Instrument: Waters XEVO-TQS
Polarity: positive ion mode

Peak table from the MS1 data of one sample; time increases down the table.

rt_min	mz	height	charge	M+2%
2.16	224.677	1.2e7	-	-
2.16	225.061	1.2e7	-	-
2.16	225.125	1.2e7	-	-
2.16	224.805	1.2e7	-	-
2.16	224.869	1.1e7	-	-
2.16	225.382	1.0e7	-	-
2.16	225.189	9.1e6	-	-
2.16	224.741	9.1e6	-	-
2.16	237.676	8.8e6	-	-
2.16	225.318	8.8e6	-	-
2.16	224.933	8.7e6	-	-
2.16	224.613	8.5e6	-	-
2.16	237.996	8.2e6	-	-
2.16	233.322	7.0e6	-	-
2.16	224.549	5.2e6	-	-
2.16	564.212	5.1e6	-	-
2.16	225.446	4.7e6	-	-
2.16	244.848	4.3e6	-	-
2.16	563.956	4.1e6	-	-
2.16	564.532	3.7e6	-	-
2.19	235.499	2.3e7	-	-
2.19	476.245	1.7e7	-	-
2.19	475.989	1.6e7	-	-
2.19	476.437	1.6e7	-	-
2.19	476.309	1.5e7	-	-
2.19	476.053	1.5e7	-	-
2.19	475.925	1.4e7	-	-
2.19	475.861	1.4e7	-	-
2.19	476.693	1.0e7	-	-
2.19	237.612	8.6e6	-	-
2.19	382.128	5.6e6	-	-
2.19	234.795	4.9e6	-	-
2.19	122.667	3.2e6	-	-
2.19	194.901	2.9e6	-	-
2.23	235.563	2.3e7	-	-
2.23	235.371	1.2e7	-	-
2.23	453.516	1.0e7	-	-
2.23	453.452	9.9e6	-	-
2.23	237.868	9.6e6	-	-
2.23	453.388	9.4e6	-	-
2.23	238.188	9.0e6	-	-
2.23	237.740	8.9e6	-	-
2.23	237.804	8.4e6	-	-
2.23	453.709	8.0e6	-	-
2.23	453.068	7.8e6	-	-
2.23	453.132	7.0e6	-	-
2.23	453.580	6.9e6	-	-
2.23	244.528	4.8e6	-	-
2.23	608.323	4.6e6	-	-
2.23	608.515	4.1e6	-	-
2.23	381.616	3.5e6	-	-
2.26	146.617	1.3e8	-	-
2.26	235.755	3.2e7	-	-
2.26	233.834	3.1e7	-	-
2.26	235.819	3.1e7	-	-
2.26	233.642	3.0e7	-	-
2.26	235.691	2.8e7	-	-
2.26	238.124	8.5e6	-	-
2.26	226.342	6.5e6	-	-
2.26	608.259	4.7e6	-	-
2.26	608.451	4.6e6	-	-
2.26	225.702	4.5e6	-	-
2.26	607.939	4.2e6	-	-
2.26	294.664	4.2e6	-	-
2.26	194.325	3.7e6	-	-
2.29	146.553	1.2e8	-	-
2.29	146.041	3.6e7	-	-
2.29	235.883	3.2e7	-	-
2.29	233.770	3.1e7	-	-
2.29	233.706	3.0e7	-	-
2.29	519.973	1.9e7	-	-
2.29	520.293	1.8e7	-	-
2.29	520.229	1.7e7	-	-
2.29	520.101	1.7e7	-	-
2.29	520.485	1.6e7	-	-
2.29	520.165	1.3e7	-	-
2.29	238.060	9.5e6	-	-
2.29	520.741	8.8e6	-	-
2.29	109.090	8.3e6	-	-
2.29	172.232	8.1e6	-	-
2.29	148.859	7.9e6	-	-
2.29	148.794	7.8e6	-	-
2.29	148.987	7.5e6	-	-
2.29	148.923	7.3e6	-	-
2.29	172.168	7.3e6	-	-
2.29	171.912	7.1e6	-	-
2.29	148.602	7.0e6	-	-
2.29	148.666	7.0e6	-	-
2.29	149.179	7.0e6	-	-
2.29	172.104	6.6e6	-	-
2.29	149.243	6.5e6	-	-
2.29	172.360	6.4e6	-	-
2.29	109.154	6.4e6	-	-
2.29	148.730	6.3e6	-	-
2.29	171.784	6.3e6	-	-
2.29	149.051	6.0e6	-	-
2.29	109.026	5.9e6	-	-
2.29	108.962	5.9e6	-	-
2.29	172.424	5.9e6	-	-
2.29	109.282	5.9e6	-	-
2.29	234.923	5.1e6	-	-
2.29	148.538	4.9e6	-	-
2.29	171.848	4.9e6	-	-
2.29	245.104	4.5e6	-	-
2.29	245.040	4.4e6	-	-
2.29	245.232	3.9e6	-	-
2.29	171.656	3.4e6	-	-
2.29	122.603	3.1e6	-	-
2.29	88.020	3.0e6	-	-
2.33	147.258	1.3e8	-	-
2.33	145.400	1.3e8	-	-
2.33	145.465	1.2e8	-	-
2.33	146.489	1.1e8	-	-
2.33	147.386	1.1e8	-	-
2.33	146.425	9.5e7	-	-
2.33	144.376	9.3e7	-	-
2.33	146.361	6.0e7	-	-
2.33	144.312	6.0e7	-	-
2.33	146.297	4.9e7	-	-
2.33	147.514	4.4e7	-	-
2.33	146.233	4.4e7	-	-
2.33	145.593	4.1e7	-	-
2.33	144.248	3.9e7	-	-
2.33	146.169	3.8e7	-	-
2.33	145.977	3.5e7	-	-
2.33	145.657	3.5e7	-	-
2.33	234.154	3.5e7	-	-
2.33	145.913	3.4e7	-	-
2.33	145.721	3.4e7	-	-
2.33	145.785	3.3e7	-	-
2.33	145.849	3.2e7	-	-
2.33	234.282	2.9e7	-	-
2.33	144.184	2.4e7	-	-
2.33	236.331	2.0e7	-	-
2.33	144.120	1.9e7	-	-
2.33	147.834	1.7e7	-	-
2.33	147.642	1.7e7	-	-
2.33	147.578	1.7e7	-	-
2.33	147.770	1.6e7	-	-
2.33	147.706	1.6e7	-	-
2.33	148.154	1.5e7	-	-
2.33	147.962	1.5e7	-	-
2.33	144.056	1.5e7	-	-
2.33	148.282	1.4e7	-	-
2.33	148.026	1.4e7	-	-
2.33	148.090	1.3e7	-	-
2.33	148.218	1.2e7	-	-
2.33	143.992	9.6e6	-	-
2.33	172.040	8.3e6	-	-
2.33	178.444	7.4e6	-	-
2.33	148.474	7.1e6	-	-
2.33	148.410	7.0e6	-	-
2.33	172.296	6.4e6	-	-
2.33	238.380	5.9e6	-	-
2.33	238.316	5.7e6	-	-
2.33	171.976	5.3e6	-	-
2.33	194.005	5.2e6	-	-
2.33	108.770	5.2e6	-	-
2.33	216.737	5.0e6	-	-
2.33	178.508	4.9e6	-	-
2.33	171.720	4.9e6	-	-
2.33	194.133	4.8e6	-	-
2.33	216.865	4.8e6	-	-
2.33	149.307	4.6e6	-	-
2.33	109.346	4.5e6	-	-
2.33	171.080	4.5e6	-	-
2.33	325.079	4.4e6	-	-
2.33	193.941	4.3e6	-	-
2.33	194.069	4.3e6	-	-
2.33	217.057	3.9e6	-	-
2.33	216.929	3.9e6	-	-
2.33	170.887	3.8e6	-	-
2.33	171.592	3.7e6	-	-
2.33	176.971	3.7e6	-	-
2.33	217.249	3.7e6	-	-
2.33	278.337	3.7e6	-	-
2.33	217.185	3.7e6	-	-
2.33	194.261	3.6e6	-	-
2.33	238.444	3.5e6	-	-
2.33	160.706	3.2e6	-	-
2.33	216.801	3.1e6	-	-
2.33	188.241	3.1e6	-	-
2.36	147.322	1.2e8	-	-
2.36	147.450	7.5e7	-	-
2.36	146.105	3.7e7	-	-
2.36	147.898	1.4e7	-	-
2.36	148.346	1.2e7	-	-
2.36	453.260	1.2e7	-	-
2.36	453.324	1.2e7	-	-
2.36	234.474	1.0e7	-	-
2.36	453.196	9.0e6	-	-
2.36	453.645	8.7e6	-	-
2.36	452.940	7.4e6	-	-
2.36	74.315	7.4e6	-	-
2.36	453.837	7.0e6	-	-
2.36	452.876	6.7e6	-	-
2.36	453.773	6.2e6	-	-
2.36	122.474	5.9e6	-	-
2.36	234.666	5.4e6	-	-
2.36	123.371	4.4e6	-	-
2.36	118.184	4.3e6	-	-
2.36	73.611	4.3e6	-	-
2.36	170.759	4.1e6	-	-
2.36	182.094	4.0e6	-	-
2.36	244.656	4.0e6	-	-
2.36	278.208	3.9e6	-	-
2.36	245.168	3.8e6	-	-
2.36	117.992	3.7e6	-	-
2.36	118.248	3.6e6	-	-
2.36	150.267	3.4e6	-	-
2.36	282.947	3.4e6	-	-
2.36	281.026	3.4e6	-	-
2.36	454.221	2.9e6	-	-
2.40	236.011	3.2e7	-	-
2.40	234.218	3.0e7	-	-
2.40	236.075	2.9e7	-	-
2.40	234.346	2.5e7	-	-
2.40	564.404	1.7e7	-	-
2.40	234.410	1.6e7	-	-
2.40	564.020	1.5e7	-	-
2.40	236.395	1.5e7	-	-
2.40	564.084	1.4e7	-	-
2.40	564.596	1.2e7	-	-
2.40	564.468	1.2e7	-	-
2.40	564.148	1.2e7	-	-
2.40	236.459	1.2e7	-	-
2.40	563.892	1.0e7	-	-
2.40	234.538	6.9e6	-	-
2.40	234.602	6.1e6	-	-
2.40	234.859	4.5e6	-	-
2.40	122.539	4.2e6	-	-
2.40	381.744	4.1e6	-	-
2.40	149.435	3.7e6	-	-
2.40	234.987	3.7e6	-	-
2.40	117.864	3.3e6	-	-
2.40	222.180	3.0e6	-	-
2.43	145.529	6.9e7	-	-
2.43	233.962	3.5e7	-	-
2.43	233.898	3.4e7	-	-
2.43	234.090	3.3e7	-	-
2.43	235.947	3.2e7	-	-
2.43	236.139	3.1e7	-	-
2.43	234.026	3.1e7	-	-
2.43	236.203	2.8e7	-	-
2.43	236.267	2.5e7	-	-
2.43	238.252	7.7e6	-	-
2.43	236.523	6.7e6	-	-
2.43	235.051	6.0e6	-	-
2.43	235.243	5.2e6	-	-
2.43	235.179	4.5e6	-	-
2.43	220.835	3.4e6	-	-
2.43	194.389	3.3e6	-	-
2.43	150.011	2.8e6	-	-
2.46	226.278	2.8e7	-	-
2.46	226.406	2.5e7	-	-
2.46	225.958	2.5e7	-	-
2.46	226.086	2.5e7	-	-
2.46	226.342	2.5e7	-	-
2.46	226.022	2.4e7	-	-
2.46	226.150	2.4e7	-	-
2.46	226.214	2.3e7	-	-
2.46	225.830	2.2e7	-	-
2.46	226.470	2.1e7	-	-
2.46	226.534	1.9e7	-	-
2.46	225.894	1.8e7	-	-
2.46	226.598	1.5e7	-	-
2.46	226.662	1.4e7	-	-
2.46	225.766	1.4e7	-	-
2.46	265.978	8.0e6	-	-
2.46	235.115	5.3e6	-	-
2.46	244.400	5.3e6	-	-
2.46	244.720	4.8e6	-	-
2.46	177.611	4.7e6	-	-
2.46	244.464	4.1e6	-	-
2.46	244.784	4.1e6	-	-
2.46	325.015	3.6e6	-	-
2.46	324.887	3.4e6	-	-
2.50	608.387	1.8e7	-	-
2.50	608.131	1.7e7	-	-
2.50	237.932	8.3e6	-	-
2.53	204.186	7.1e7	-	-
2.53	203.930	6.6e7	-	-
2.53	203.994	6.4e7	-	-
2.53	204.314	6.3e7	-	-
2.53	204.250	6.3e7	-	-
2.53	203.866	5.6e7	-	-
2.53	203.802	5.5e7	-	-
2.53	203.738	4.7e7	-	-
2.53	204.442	4.5e7	-	-
2.53	204.506	3.4e7	-	-
2.53	235.435	1.8e7	-	-
2.53	103.711	5.6e6	-	-
2.53	103.839	5.3e6	-	-
2.53	103.967	5.1e6	-	-
2.53	104.159	5.0e6	-	-
2.53	103.903	4.8e6	-	-
2.53	182.222	4.0e6	-	-
2.53	181.838	3.8e6	-	-
2.53	216.929	2.6e6	-	-
2.57	204.122	7.0e7	-	-
2.57	204.058	6.8e7	-	-
2.57	204.378	6.2e7	-	-
2.57	203.610	2.8e7	-	-
2.57	103.775	5.4e6	-	-
2.57	104.287	4.3e6	-	-
2.57	617.030	3.5e6	-	-
2.60	616.261	7.8e6	-	-
2.60	615.685	6.1e6	-	-
2.60	696.222	3.4e6	-	-
2.60	195.029	3.3e6	-	-
2.60	221.668	2.7e6	-	-
2.63	652.113	1.4e7	-	-
2.63	651.921	1.1e7	-	-
2.63	652.497	1.1e7	-	-
2.63	652.241	9.9e6	-	-
2.63	652.177	9.8e6	-	-
2.63	651.985	9.7e6	-	-
2.63	652.305	9.5e6	-	-
2.63	652.625	7.9e6	-	-
2.63	615.813	7.3e6	-	-
2.63	616.966	4.2e6	-	-
2.63	617.094	3.7e6	-	-
2.63	327.064	3.3e6	-	-
2.63	114.149	2.8e6	-	-
2.67	324.695	3.3e6	-	-
2.67	324.630	3.2e6	-	-
2.67	199.255	2.3e6	-	-
2.70	245.296	4.8e6	-	-
2.70	245.104	4.6e6	-	-
2.70	263.097	4.1e6	-	-
2.70	244.912	4.1e6	-	-
2.70	324.951	3.9e6	-	-
2.70	236.972	3.7e6	-	-
2.70	263.161	3.4e6	-	-
2.74	616.902	4.9e6	-	-
2.74	262.969	4.7e6	-	-
2.74	238.957	4.4e6	-	-
2.74	617.222	4.3e6	-	-
2.74	292.615	3.6e6	-	-
2.74	322.710	3.2e6	-	-
2.74	284.932	2.8e6	-	-
2.74	326.743	2.4e6	-	-
2.74	322.582	2.2e6	-	-
2.77	696.542	1.6e7	-	-
2.77	615.941	8.7e6	-	-
2.77	616.197	8.3e6	-	-
2.77	616.517	6.8e6	-	-
2.77	616.646	6.2e6	-	-
2.77	616.710	5.6e6	-	-
2.77	349.089	3.6e6	-	-
2.77	617.670	3.3e6	-	-
2.80	616.453	6.5e6	-	-
2.80	194.901	2.6e6	-	-
2.80	324.566	2.4e6	-	-
2.80	221.091	2.1e6	-	-
2.84	363.048	1.2e7	-	-
2.84	363.176	1.2e7	-	-
2.84	363.304	1.2e7	-	-
2.84	363.368	1.0e7	-	-
2.84	362.919	1.0e7	-	-
2.84	362.984	8.9e6	-	-
2.84	363.432	8.9e6	-	-
2.84	362.791	8.8e6	-	-
2.84	362.856	8.8e6	-	-
2.84	363.240	8.6e6	-	-
2.84	363.112	8.5e6	-	-
2.84	363.496	8.3e6	-	-
2.84	362.727	7.0e6	-	-
2.84	616.325	6.4e6	-	-
2.84	362.663	6.3e6	-	-
2.84	363.624	5.6e6	-	-
2.84	363.560	4.9e6	-	-
2.84	363.688	4.5e6	-	-
2.84	615.557	3.9e6	-	-
2.84	617.158	3.3e6	-	-
2.84	617.478	3.1e6	-	-
2.84	617.414	3.0e6	-	-
2.84	222.372	2.9e6	-	-
2.84	221.796	2.8e6	-	-
2.87	280.898	2.7e6	-	-
2.91	278.401	4.8e6	-	-
2.91	118.248	3.8e6	-	-
2.91	114.021	3.2e6	-	-
2.91	87.956	3.1e6	-	-
2.91	117.864	3.0e6	-	-
2.91	253.044	2.6e6	-	-
2.94	144.312	2.4e7	-	-
2.94	147.514	1.9e7	-	-
2.94	144.184	1.0e7	-	-
2.94	280.578	8.3e6	-	-
2.94	144.056	6.1e6	-	-
2.94	171.464	5.0e6	-	-
2.94	117.928	4.0e6	-	-
2.94	160.898	4.0e6	-	-
2.94	176.907	3.9e6	-	-
2.94	88.020	3.7e6	-	-
2.94	324.759	3.7e6	-	-
2.94	160.834	3.6e6	-	-
2.94	295.561	3.6e6	-	-
2.94	257.910	3.4e6	-	-
